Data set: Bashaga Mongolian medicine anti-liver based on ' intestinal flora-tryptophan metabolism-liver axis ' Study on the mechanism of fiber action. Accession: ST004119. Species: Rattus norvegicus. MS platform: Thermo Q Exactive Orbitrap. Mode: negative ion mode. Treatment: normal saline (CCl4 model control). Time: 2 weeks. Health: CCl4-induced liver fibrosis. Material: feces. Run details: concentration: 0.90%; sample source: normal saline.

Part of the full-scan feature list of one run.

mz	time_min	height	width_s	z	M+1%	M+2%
335.8622	7.56	4.6e4	24	-	-	-
263.8661	7.56	4.1e4	85	-	-	-
332.1740	7.56	3.6e4	24	-	-	-
188.9120	7.56	3.3e4	13	-	-	-
225.9087	7.56	3.0e4	15	-	-	-
102.9322	7.56	2.9e4	26	-	-	-
497.3485	7.56	2.9e4	17	-	-	-
171.9096	7.56	1.5e4	61	-	-	-
566.7708	7.56	1.4e4	24	-	-	-
495.3150	7.59	1.6e5	9	1	34	-
180.8988	7.59	1.3e5	156	-	-	-
621.4369	7.59	1.1e5	39	1	46	-
219.8449	7.59	1.0e5	103	-	-	-
482.7894	7.59	9.3e4	35	-	-	-
417.3012	7.59	8.6e4	15	-	-	-
489.3222	7.59	7.7e4	9	-	-	-
343.2488	7.59	7.6e4	13	-	-	-
554.7188	7.59	6.9e4	52	-	-	-
493.3536	7.59	6.8e4	17	-	-	-
408.7886	7.59	6.5e4	44	-	-	-
222.9130	7.59	6.1e4	94	-	-	-
546.2818	7.59	6.1e4	7	-	-	-
471.3479	7.59	5.5e4	11	-	-	-
453.3220	7.59	5.3e4	24	-	-	-
443.3164	7.59	4.6e4	35	-	-	-
563.2703	7.59	4.3e4	13	-	-	-
476.7757	7.59	4.3e4	31	-	-	-
420.8412	7.59	4.1e4	20	-	-	-
277.1444	7.59	4.0e4	11	-	-	-
245.9033	7.59	3.8e4	33	-	-	-
189.9308	7.59	3.6e4	24	-	-	-
487.3430	7.59	3.6e4	17	-	-	-
484.7895	7.59	3.4e4	20	-	-	-
158.9775	7.59	3.2e4	39	-	-	-
389.2098	7.59	3.1e4	13	-	-	-
142.8748	7.59	3.1e4	17	-	-	-
463.3070	7.59	2.8e4	13	-	-	-
479.3739	7.59	2.7e4	15	-	-	-
295.8317	7.59	2.3e4	15	-	-	-
618.7623	7.59	1.3e4	11	-	-	-
523.3118	7.63	3.4e5	13	-	-	-
249.8486	7.63	9.4e4	79	-	-	-
123.9008	7.63	8.3e4	163	-	-	-
564.3333	7.63	8.0e4	9	1	50	-
455.2419	7.63	7.4e4	9	-	-	-
595.2894	7.63	7.1e4	9	-	-	-
536.2086	7.63	5.6e4	9	-	-	-
321.8721	7.63	4.7e4	22	-	-	-
447.3477	7.63	4.6e4	26	-	-	-
476.3466	7.63	4.0e4	13	-	-	-
241.9113	7.63	3.3e4	11	-	-	-
163.8964	7.63	3.1e4	26	-	-	-
325.1660	7.63	2.8e4	20	-	-	-
343.8201	7.63	2.7e4	28	-	-	-
698.9106	7.63	2.7e4	11	-	-	-
480.7938	7.63	2.2e4	15	-	-	-
220.8727	7.63	2.2e4	33	-	-	-
218.9229	7.63	2.2e4	22	-	-	-
162.9128	7.63	2.1e4	28	-	-	-
172.8669	7.63	1.4e4	61	-	-	-
106.0398	7.67	1.4e5	15	-	-	-
461.3274	7.67	1.2e5	22	-	-	-
439.2158	7.67	5.5e4	9	-	-	-
525.3221	7.67	4.1e4	9	-	-	-
503.3383	7.70	1.1e5	9	-	-	-
451.3430	7.70	1.0e5	9	-	-	-
243.1962	7.70	9.3e4	13	-	-	-
489.3585	7.70	7.8e4	13	-	-	-
506.3245	7.70	6.4e4	13	-	-	-
465.7862	7.70	3.9e4	22	-	-	-
129.0124	7.70	1.4e4	13	-	-	-
583.3366	7.74	2.1e5	11	-	-	-
445.3322	7.74	1.4e5	11	-	-	-
634.3337	7.74	8.5e4	9	-	-	-
556.3172	7.74	6.1e4	9	-	-	-
607.3301	7.74	4.0e4	11	-	-	-
126.8798	7.74	3.6e4	31	-	-	-
197.8167	7.74	2.9e4	39	-	-	-
433.2954	7.74	1.3e4	9	-	-	-
561.3277	7.78	1.9e5	9	-	-	-
366.2106	7.78	1.8e5	7	-	-	-
493.3015	7.78	1.1e5	11	-	-	-
526.3516	7.78	1.0e5	7	-	-	-
492.3413	7.78	6.2e4	9	-	-	-
361.2382	7.78	5.2e4	15	-	-	-
362.7834	7.78	4.2e4	13	-	-	-
179.8410	7.78	4.0e4	26	-	-	-
465.3207	7.78	3.2e4	15	-	-	-
631.3093	7.78	3.1e4	11	-	-	-
125.8978	7.78	2.9e4	48	-	-	-
405.3009	7.81	1.9e5	15	1	30	-
265.2173	7.81	8.3e4	17	-	-	-
601.4110	7.81	7.4e4	11	-	-	-
325.1842	7.81	5.4e4	122	-	-	-
277.7701	7.81	3.3e4	52	-	-	-
178.9228	7.81	2.3e4	28	-	-	-
188.9411	7.81	2.2e4	46	-	-	-
217.8773	7.81	2.1e4	28	-	-	-
471.3478	7.85	2.8e5	7	-	-	-
576.3329	7.85	1.3e5	7	-	-	-
